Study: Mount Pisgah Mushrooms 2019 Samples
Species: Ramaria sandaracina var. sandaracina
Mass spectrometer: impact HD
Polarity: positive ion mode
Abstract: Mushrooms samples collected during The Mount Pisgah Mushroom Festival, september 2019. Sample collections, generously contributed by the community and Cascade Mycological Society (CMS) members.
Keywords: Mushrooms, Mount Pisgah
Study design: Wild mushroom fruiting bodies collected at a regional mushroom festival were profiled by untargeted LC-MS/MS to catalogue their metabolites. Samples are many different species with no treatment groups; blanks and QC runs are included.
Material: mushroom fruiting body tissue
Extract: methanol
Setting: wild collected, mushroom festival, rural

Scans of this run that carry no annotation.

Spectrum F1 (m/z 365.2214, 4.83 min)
HIGH (> 50 %):
365.2211
LOW (≤ 15 %):
95.0561,129.0650,264.1809,265.1837,282.1931,333.1899,348.2447,349.2274,363.2045

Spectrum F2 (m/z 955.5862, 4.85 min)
HIGH (> 50 %):
104.0794,337.2648,520.3372,542.3196
MID (15–50 %):
184.0536,478.2885,483.2443,521.3406,543.3242
LOW (≤ 15 %):
460.2778

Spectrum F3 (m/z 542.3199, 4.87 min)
HIGH (> 50 %):
483.2445
MID (15–50 %):
104.0793,146.9588,484.2475
LOW (≤ 15 %):
86.0666,337.2646,338.2671,380.3081,485.2510,542.3198

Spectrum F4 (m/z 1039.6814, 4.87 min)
HIGH (> 50 %):
520.3376
MID (15–50 %):
104.0794,184.0538,521.3405
LOW (≤ 15 %):
483.2453,502.3275,522.3439,542.3198,543.3237,1039.6796

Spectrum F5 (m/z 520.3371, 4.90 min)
HIGH (> 50 %):
184.0537
MID (15–50 %):
104.0795,520.3376
LOW (≤ 15 %):
86.0667,105.0833,124.9750,185.0576,258.0964,337.2645,502.3259

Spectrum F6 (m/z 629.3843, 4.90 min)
HIGH (> 50 %):
315.1845
MID (15–50 %):
187.0927,316.1884,317.1992,323.2094
LOW (≤ 15 %):
269.1768,318.2032,325.2047,331.1776,347.2103

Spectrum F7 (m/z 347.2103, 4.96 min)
HIGH (> 50 %):
345.2279,347.2101
MID (15–50 %):
81.0390,91.0240,121.0747,147.0924,151.0899,159.0942,189.0708,329.2013

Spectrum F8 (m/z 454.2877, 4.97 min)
HIGH (> 50 %):
313.2629
MID (15–50 %):
282.2672,314.2662,337.2641
LOW (≤ 15 %):
81.0390,95.0570,109.0748,154.9886,283.2694,338.2666

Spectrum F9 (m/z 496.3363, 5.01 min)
HIGH (> 50 %):
184.0536
MID (15–50 %):
104.0793
LOW (≤ 15 %):
86.0664,124.9747,185.0568,258.0963,313.2627,337.2637,478.3260,496.3361

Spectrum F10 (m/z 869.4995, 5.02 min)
HIGH (> 50 %):
263.2229,337.2639
MID (15–50 %):
154.9881,245.2113,338.2672,417.2336
LOW (≤ 15 %):
98.9560,173.0001,264.2265,418.2366

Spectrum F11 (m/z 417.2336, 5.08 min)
HIGH (> 50 %):
154.9881
MID (15–50 %):
81.0394,95.0567,98.9561,109.0743,263.2230
LOW (≤ 15 %):
121.0760,133.0768,161.1112,245.2099

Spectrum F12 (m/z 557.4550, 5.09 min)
HIGH (> 50 %):
557.4546
MID (15–50 %):
81.0399,105.0435,124.0126,161.1103,293.1989,473.1981,505.3948,555.2872,555.3487

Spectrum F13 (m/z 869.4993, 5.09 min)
HIGH (> 50 %):
263.2230,337.2639
MID (15–50 %):
154.9883,245.2118,338.2674
LOW (≤ 15 %):
98.9558,173.0006,264.2263,417.2330,513.3171

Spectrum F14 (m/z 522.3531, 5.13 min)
HIGH (> 50 %):
184.0536
MID (15–50 %):
104.0792
LOW (≤ 15 %):
86.0665,124.9748,185.0568,258.0947,339.2793,481.2886,504.3412,522.3511

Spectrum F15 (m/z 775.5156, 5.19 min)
HIGH (> 50 %):
481.2886
MID (15–50 %):
325.2265,482.2920,483.3033
LOW (≤ 15 %):
265.2025,307.2151,317.1983,326.2300,371.2352,484.3075

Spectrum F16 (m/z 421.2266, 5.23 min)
HIGH (> 50 %):
321.1331,421.2256
MID (15–50 %):
146.9588,221.0379,260.1862,278.1981,324.2065,376.2773
LOW (≤ 15 %):
203.0260,322.1357

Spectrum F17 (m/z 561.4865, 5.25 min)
HIGH (> 50 %):
561.4857
MID (15–50 %):
109.0726,317.1974,419.3819,559.3221,559.3554
LOW (≤ 15 %):
135.0927,159.0948,293.2332,321.2705

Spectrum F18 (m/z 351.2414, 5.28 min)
HIGH (> 50 %):
351.2418
MID (15–50 %):
349.2256
LOW (≤ 15 %):
111.0282,123.0289,131.0626,161.0732,215.1270,252.1692,254.1830,317.2443

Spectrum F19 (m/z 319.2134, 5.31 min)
HIGH (> 50 %):
317.1968,319.2114
LOW (≤ 15 %):
93.0400,131.0633,147.0922,155.0638,215.1273,276.1773,304.1830,305.1983

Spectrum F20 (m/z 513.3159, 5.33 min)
HIGH (> 50 %):
513.3156
MID (15–50 %):
373.2271
LOW (≤ 15 %):
163.0516,184.0518,277.2007,374.2310,481.2906,510.3239,511.3016,511.3393

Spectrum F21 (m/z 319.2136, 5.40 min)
HIGH (> 50 %):
319.2139
MID (15–50 %):
317.1956
LOW (≤ 15 %):
107.0568,109.0742,147.0950,149.0716,149.1095,185.1134,215.1275,253.1836

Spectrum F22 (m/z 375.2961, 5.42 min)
HIGH (> 50 %):
249.1485,250.1560,375.2962
MID (15–50 %):
157.0790,195.0980,209.1141,223.1308,235.1320,251.1633
LOW (≤ 15 %):
236.1378

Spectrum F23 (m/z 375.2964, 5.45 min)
HIGH (> 50 %):
235.1323,249.1485,250.1549,251.1628,375.2958
MID (15–50 %):
157.0790,195.0978,209.1142,223.1319,236.1378

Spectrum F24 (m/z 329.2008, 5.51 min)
HIGH (> 50 %):
187.0922
MID (15–50 %):
171.0599,213.1099
LOW (≤ 15 %):
157.0427,188.0958,199.0933,209.1142,214.1144,227.1263,269.1760

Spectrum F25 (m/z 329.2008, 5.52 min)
HIGH (> 50 %):
187.0922
MID (15–50 %):
171.0603,213.1099
LOW (≤ 15 %):
149.0735,157.0426,188.0965,199.0927,227.1270,269.1758,271.1927

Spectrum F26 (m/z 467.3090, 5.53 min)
HIGH (> 50 %):
467.3077
MID (15–50 %):
465.2937
LOW (≤ 15 %):
107.0594,109.0751,130.0401,135.0944,176.0524,337.2063,449.2928,464.3210

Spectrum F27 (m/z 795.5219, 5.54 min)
HIGH (> 50 %):
495.3059,496.3087
MID (15–50 %):
319.2138,467.3066,497.3136,499.3016
LOW (≤ 15 %):
184.0533,351.2417,781.4604,793.4944

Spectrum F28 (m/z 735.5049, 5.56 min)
HIGH (> 50 %):
735.5048
LOW (≤ 15 %):
293.1989,335.2096,367.2365,368.2411,391.2380,423.2654,424.2685,599.5008,733.4777

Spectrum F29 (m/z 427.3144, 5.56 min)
HIGH (> 50 %):
121.0765,145.0784,173.0749,185.1123,201.1084,213.1087,265.1459,283.1543,409.3017,425.3000

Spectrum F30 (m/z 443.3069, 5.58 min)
HIGH (> 50 %):
173.0753,189.0717,203.0882,207.0843,283.1568
MID (15–50 %):
107.0584,145.0783,191.0867,381.3075,425.3000

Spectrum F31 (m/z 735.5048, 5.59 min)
HIGH (> 50 %):
735.5047
LOW (≤ 15 %):
293.1986,335.2072,367.2383,391.2407,423.2639,531.4069,599.5018,732.4772,733.4897

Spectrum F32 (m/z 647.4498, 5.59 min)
HIGH (> 50 %):
647.4492
MID (15–50 %):
335.2096
LOW (≤ 15 %):
315.1837,317.1988,333.1960,336.2130,337.2211,353.2217,629.4435,645.4310

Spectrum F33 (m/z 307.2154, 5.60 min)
HIGH (> 50 %):
109.0377
MID (15–50 %):
251.1496
LOW (≤ 15 %):
93.0406,95.0209,95.0559,110.0414,123.0544,165.1053,289.2034,307.2149

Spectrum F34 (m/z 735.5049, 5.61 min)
HIGH (> 50 %):
735.5041
LOW (≤ 15 %):
293.1982,335.2106,337.2603,367.2382,391.2378,423.2658,424.2732,599.5017,733.4842

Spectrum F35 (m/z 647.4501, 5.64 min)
HIGH (> 50 %):
647.4499
LOW (≤ 15 %):
315.1845,317.1992,333.2300,334.2323,335.2102,336.2124,353.2201,629.4388,645.4317

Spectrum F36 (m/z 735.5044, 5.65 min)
HIGH (> 50 %):
425.2079,735.5046
MID (15–50 %):
426.2134
LOW (≤ 15 %):
184.0536,293.1993,365.1861,367.2383,427.2158,599.5060,733.4895

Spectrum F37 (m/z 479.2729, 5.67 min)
HIGH (> 50 %):
371.2113,479.2721
MID (15–50 %):
325.2038,353.2004,372.2141
LOW (≤ 15 %):
176.0509,229.0686,326.2055,354.2021,373.2177

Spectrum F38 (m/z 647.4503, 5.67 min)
HIGH (> 50 %):
335.2099,645.4337,647.4512
MID (15–50 %):
184.0532,315.1854
LOW (≤ 15 %):
277.2024,317.1982,333.1967,336.2109,353.2195

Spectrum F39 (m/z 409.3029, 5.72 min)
HIGH (> 50 %):
173.0749,249.1483,375.2956
MID (15–50 %):
145.0777,195.0985,197.1137,209.1151,250.1559,251.1650,391.2903

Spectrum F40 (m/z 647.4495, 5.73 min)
HIGH (> 50 %):
335.2093,647.4487
MID (15–50 %):
336.2126,645.4332
LOW (≤ 15 %):
235.1141,315.1848,315.2234,317.1996,337.2201,627.4208

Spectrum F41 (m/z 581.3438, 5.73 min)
HIGH (> 50 %):
483.3638
MID (15–50 %):
125.0706,154.9886,171.0816,189.0921,227.1118,313.2644,484.3680,579.3734
LOW (≤ 15 %):
153.0677

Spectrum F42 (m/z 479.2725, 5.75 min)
HIGH (> 50 %):
479.2719
MID (15–50 %):
325.2031,371.2099
LOW (≤ 15 %):
229.0658,326.2073,353.1995,354.2023,355.2104,372.2135,373.2240

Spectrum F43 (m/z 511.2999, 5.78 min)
HIGH (> 50 %):
371.2103,511.3002
LOW (≤ 15 %):
181.0638,229.0680,325.2038,353.1994,354.2011,372.2143,373.2225,509.3544

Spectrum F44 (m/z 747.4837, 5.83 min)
HIGH (> 50 %):
491.3696
MID (15–50 %):
277.2031,337.2639,492.3713,531.4030,613.4835
LOW (≤ 15 %):
263.2223,532.4054,614.4849,631.4965

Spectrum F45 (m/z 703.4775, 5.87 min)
HIGH (> 50 %):
703.4772
LOW (≤ 15 %):
293.1998,335.2090,336.2132,337.2184,391.2378,392.2405,589.3723,700.4529,701.4619

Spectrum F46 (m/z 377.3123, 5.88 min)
HIGH (> 50 %):
157.0789,159.0947,377.3123
LOW (≤ 15 %):
149.1098,158.0832,160.0977,171.0958,197.1144,251.1647,253.1797

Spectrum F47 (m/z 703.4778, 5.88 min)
HIGH (> 50 %):
703.4770
LOW (≤ 15 %):
335.2091,336.2134,377.3154,391.2375,392.2412,589.3692,603.3855,700.4354,701.4647

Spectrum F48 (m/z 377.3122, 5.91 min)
HIGH (> 50 %):
157.0790,159.0947,377.3115
MID (15–50 %):
249.1485,250.1555,251.1631,375.2964
LOW (≤ 15 %):
158.0826,209.1153,235.1325

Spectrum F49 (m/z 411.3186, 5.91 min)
HIGH (> 50 %):
69.0382,145.0777,157.0793,197.1139,251.1639,267.1595,269.1752,375.2966,393.3078,411.3179

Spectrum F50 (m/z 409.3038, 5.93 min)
HIGH (> 50 %):
157.0793,183.0963,197.1134,223.1310,237.1476,238.1552,239.1641,363.2957,391.2909,409.3034

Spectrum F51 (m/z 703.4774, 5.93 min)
HIGH (> 50 %):
703.4777
LOW (≤ 15 %):
293.1979,335.2117,336.2120,391.2392,563.3533,589.3669,603.3852,700.4522,701.4631

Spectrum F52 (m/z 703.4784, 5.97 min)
HIGH (> 50 %):
703.4773
MID (15–50 %):
701.4600
LOW (≤ 15 %):
277.2034,293.1999,295.2159,335.2079,391.2408,563.3471,603.3903,700.4660

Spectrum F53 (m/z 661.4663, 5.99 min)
HIGH (> 50 %):
661.4658
LOW (≤ 15 %):
293.1996,317.1966,335.2089,367.2365,368.2377,489.3110,643.4160,658.4192,659.4390

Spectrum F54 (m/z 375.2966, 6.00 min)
HIGH (> 50 %):
249.1483,250.1552,375.2963
MID (15–50 %):
157.0787,195.0972,209.1151,211.1289,223.1318,235.1317,251.1642

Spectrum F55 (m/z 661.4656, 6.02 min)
HIGH (> 50 %):
661.4650
LOW (≤ 15 %):
267.1079,317.2005,335.2084,341.1978,367.2368,379.2769,489.3159,658.4308,659.4209

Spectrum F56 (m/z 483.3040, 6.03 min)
HIGH (> 50 %):
483.3039
MID (15–50 %):
357.2314
LOW (≤ 15 %):
315.1855,355.2150,358.2353,359.2381,480.2794,480.3120,481.2884,481.3553

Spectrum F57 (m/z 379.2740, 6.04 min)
HIGH (> 50 %):
157.0792,379.2741
MID (15–50 %):
159.0947,183.0967,197.1136,377.3079
LOW (≤ 15 %):
81.0391,158.0814,251.1598,376.3018

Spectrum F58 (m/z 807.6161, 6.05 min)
HIGH (> 50 %):
247.0793,359.1381,379.2742,471.1948
MID (15–50 %):
135.0178,360.1411,451.3133,583.2500,695.3060
LOW (≤ 15 %):
472.1975

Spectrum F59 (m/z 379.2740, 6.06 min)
HIGH (> 50 %):
379.2733
MID (15–50 %):
157.0782,362.2964,377.3093
LOW (≤ 15 %):
209.1142,236.1370,250.1553,251.1609,264.2186,340.2137

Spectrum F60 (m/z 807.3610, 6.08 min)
HIGH (> 50 %):
359.1382,379.2739
MID (15–50 %):
135.0177,247.0798,380.2769,451.3136,471.1949,583.2504,807.3603
LOW (≤ 15 %):
449.2970

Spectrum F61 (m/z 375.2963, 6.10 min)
HIGH (> 50 %):
249.1480,250.1552,375.2953
MID (15–50 %):
157.0791,209.1137,235.1313,251.1614
LOW (≤ 15 %):
195.0983,197.1149,223.1324

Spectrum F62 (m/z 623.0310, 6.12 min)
HIGH (> 50 %):
540.0038,623.0318
MID (15–50 %):
393.9612,475.9882,477.9841,558.0140
LOW (≤ 15 %):
413.9688,415.9651,455.9828,541.0088

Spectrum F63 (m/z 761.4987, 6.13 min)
HIGH (> 50 %):
545.4173
MID (15–50 %):
491.3678,492.3742,531.3989,546.4222,613.4813,614.4859
LOW (≤ 15 %):
263.2210,277.2025,337.2629

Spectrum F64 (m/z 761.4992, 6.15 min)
HIGH (> 50 %):
491.3693,545.4178
MID (15–50 %):
277.2021,492.3727,546.4192,613.4830,614.4858
LOW (≤ 15 %):
263.2227,337.2646,531.4014

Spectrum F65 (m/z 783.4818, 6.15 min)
HIGH (> 50 %):
685.5028
MID (15–50 %):
184.0534,686.5062,783.4817
LOW (≤ 15 %):
513.3511,611.3297,635.4663,653.4700,667.4891,687.5093

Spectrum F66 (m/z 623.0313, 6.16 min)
HIGH (> 50 %):
540.0029,623.0312
MID (15–50 %):
393.9639,475.9902,477.9863,558.0165
LOW (≤ 15 %):
331.9429,413.9705,415.9678,455.9835

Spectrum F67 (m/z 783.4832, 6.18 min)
HIGH (> 50 %):
685.5024,686.5066,783.4830
MID (15–50 %):
184.0536,780.5554
LOW (≤ 15 %):
567.3995,611.3313,635.4650,667.4896,687.5063

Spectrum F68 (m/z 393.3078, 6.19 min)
HIGH (> 50 %):
195.0976,209.1141,221.1164,223.1313,227.1266,241.1432,249.1480,267.1601,375.2969,377.3111

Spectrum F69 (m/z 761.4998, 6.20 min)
HIGH (> 50 %):
491.3690
MID (15–50 %):
492.3728,531.4009,545.4177,546.4213,613.4814,614.4855
LOW (≤ 15 %):
263.2232,277.2029,337.2632

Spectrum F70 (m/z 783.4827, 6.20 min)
HIGH (> 50 %):
685.5030,783.4819
MID (15–50 %):
184.0535,513.3540,635.4667,686.5053
LOW (≤ 15 %):
497.2837,611.3311,687.5100,733.4430

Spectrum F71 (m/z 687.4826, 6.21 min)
HIGH (> 50 %):
687.4814
MID (15–50 %):
685.4657
LOW (≤ 15 %):
89.0291,133.0608,177.0886,293.1999,335.2092,373.2275,391.2367,573.3761

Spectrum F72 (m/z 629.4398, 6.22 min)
HIGH (> 50 %):
629.4386
LOW (≤ 15 %):
293.1998,317.2020,335.2103,474.3679,492.3833,515.3315,529.3458,611.4310,627.4220

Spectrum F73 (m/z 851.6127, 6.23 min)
HIGH (> 50 %):
851.6111
LOW (≤ 15 %):
115.0855,173.1329,184.0547,293.1964,491.3668,575.5054,848.5706,849.5510,849.5930

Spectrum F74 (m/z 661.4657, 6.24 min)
HIGH (> 50 %):
661.4654
LOW (≤ 15 %):
315.1808,317.1962,319.2148,335.2071,367.2372,643.4531,644.4582,658.4220,659.4372

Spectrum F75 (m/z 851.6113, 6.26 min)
HIGH (> 50 %):
851.6113
LOW (≤ 15 %):
184.0540,293.1984,416.4001,463.2791,464.2805,575.5026,576.5107,848.5682,849.5977

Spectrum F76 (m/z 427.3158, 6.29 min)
HIGH (> 50 %):
326.2377,382.3026
MID (15–50 %):
383.3056
LOW (≤ 15 %):
69.0371,95.0559,147.0924,173.0741,191.0874,327.2398,340.2518

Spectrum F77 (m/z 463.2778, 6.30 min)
HIGH (> 50 %):
357.2324,463.2781
MID (15–50 %):
355.2174
LOW (≤ 15 %):
119.0610,176.0526,317.2371,318.2381,447.2872,461.2532,461.2967

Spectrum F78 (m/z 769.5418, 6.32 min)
HIGH (> 50 %):
317.2345,479.2737,481.2872,482.2961
MID (15–50 %):
184.0540,315.2197,465.2934,480.2773,767.5254,769.5382

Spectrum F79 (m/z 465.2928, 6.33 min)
HIGH (> 50 %):
465.2927
MID (15–50 %):
357.2313
LOW (≤ 15 %):
131.0222,358.2347,359.2363

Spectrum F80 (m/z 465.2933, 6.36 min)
HIGH (> 50 %):
465.2932
MID (15–50 %):
357.2312
LOW (≤ 15 %):
131.0228,358.2358,359.2362,375.2423,463.2959

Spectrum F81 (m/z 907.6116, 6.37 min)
HIGH (> 50 %):
173.1332,465.2946
MID (15–50 %):
115.0852,466.2972,904.6967
LOW (≤ 15 %):
117.0661,231.1788,467.3012,495.3019,905.7036

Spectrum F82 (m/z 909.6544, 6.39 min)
HIGH (> 50 %):
909.6542
LOW (≤ 15 %):
173.1331,184.0553,495.3000,907.6296

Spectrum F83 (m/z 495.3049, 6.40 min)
HIGH (> 50 %):
357.2314,495.3037
MID (15–50 %):
355.2154
LOW (≤ 15 %):
154.9869,317.2377,356.2194,358.2331,359.2356,493.3123,493.3488

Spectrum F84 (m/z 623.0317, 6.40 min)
HIGH (> 50 %):
540.0034,623.0315
MID (15–50 %):
477.9846,558.0155
LOW (≤ 15 %):
331.9434,393.9649,413.9709,415.9641,455.9834,475.9899

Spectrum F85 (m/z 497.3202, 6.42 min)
HIGH (> 50 %):
497.3201
LOW (≤ 15 %):
163.0502,355.2157,356.2184,357.2305,358.2340,359.2387,465.2946,466.3032,495.3054

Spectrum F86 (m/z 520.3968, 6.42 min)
HIGH (> 50 %):
317.2365
MID (15–50 %):
318.2411
LOW (≤ 15 %):
113.0698,125.1071,133.0781,141.0666,149.1093,191.0863,193.1034,315.2220

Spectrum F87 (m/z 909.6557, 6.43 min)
HIGH (> 50 %):
907.6397,909.6564
MID (15–50 %):
497.3217
LOW (≤ 15 %):
437.1900,438.1929,467.3119,495.3028,498.3242,576.5164,906.5710

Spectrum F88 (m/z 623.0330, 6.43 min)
HIGH (> 50 %):
540.0046,623.0316
MID (15–50 %):
393.9641,455.9841,477.9850,558.0153
LOW (≤ 15 %):
331.9451,413.9708,415.9656,475.9889

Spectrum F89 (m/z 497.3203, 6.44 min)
HIGH (> 50 %):
497.3198
MID (15–50 %):
357.2313
LOW (≤ 15 %):
163.0506,355.2166,358.2353,359.2365,375.2448,465.2936,495.3038,495.3330

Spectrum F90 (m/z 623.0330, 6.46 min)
HIGH (> 50 %):
540.0032,623.0314
MID (15–50 %):
393.9629,455.9847,477.9868,558.0140
LOW (≤ 15 %):
331.9449,413.9724,475.9909,541.0057

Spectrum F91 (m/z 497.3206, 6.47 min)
HIGH (> 50 %):
497.3203
LOW (≤ 15 %):
163.0511,357.2312,358.2350,465.2936,495.3349

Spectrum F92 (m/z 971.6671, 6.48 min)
HIGH (> 50 %):
497.3206
MID (15–50 %):
498.3243,967.6977,968.7010
LOW (≤ 15 %):
499.3270,969.7032

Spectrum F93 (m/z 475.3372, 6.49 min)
HIGH (> 50 %):
317.2361
MID (15–50 %):
318.2388
LOW (≤ 15 %):
69.0376,83.0564,125.1075,133.0781,193.1049,411.3242,433.2988,473.3380

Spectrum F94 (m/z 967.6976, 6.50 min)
HIGH (> 50 %):
967.6971
LOW (≤ 15 %):
115.0852,173.1334,497.3197,498.3317,963.7426,965.6823

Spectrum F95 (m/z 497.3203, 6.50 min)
HIGH (> 50 %):
495.3358,497.3207
LOW (≤ 15 %):
163.0502,357.2322,358.2330,453.3286,454.3305,465.2922

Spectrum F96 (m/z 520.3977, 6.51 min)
HIGH (> 50 %):
317.2364
MID (15–50 %):
184.0536,318.2433
LOW (≤ 15 %):
83.0554,113.0700,133.0773,193.1017,319.2516,453.3329,517.3569

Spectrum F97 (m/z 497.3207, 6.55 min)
HIGH (> 50 %):
497.3199
MID (15–50 %):
357.2311
LOW (≤ 15 %):
163.0513,358.2351,359.2376,375.2404,465.2888,466.3019,495.3357

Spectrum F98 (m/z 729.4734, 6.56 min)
HIGH (> 50 %):
531.4012
MID (15–50 %):
491.3696,532.4060
LOW (≤ 15 %):
149.1093,269.1609,277.2037,337.2633,492.3722,613.4808,631.4921

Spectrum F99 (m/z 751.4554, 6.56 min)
HIGH (> 50 %):
653.4766
MID (15–50 %):
654.4794,751.4539
LOW (≤ 15 %):
439.2185,457.2274,613.4828,617.4546,635.4650,636.4689,655.4839

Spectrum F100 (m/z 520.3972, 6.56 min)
HIGH (> 50 %):
317.2365
MID (15–50 %):
113.0690,318.2398,319.2518
LOW (≤ 15 %):
81.0382,109.0377,141.0667,184.0526,320.2505,517.3672
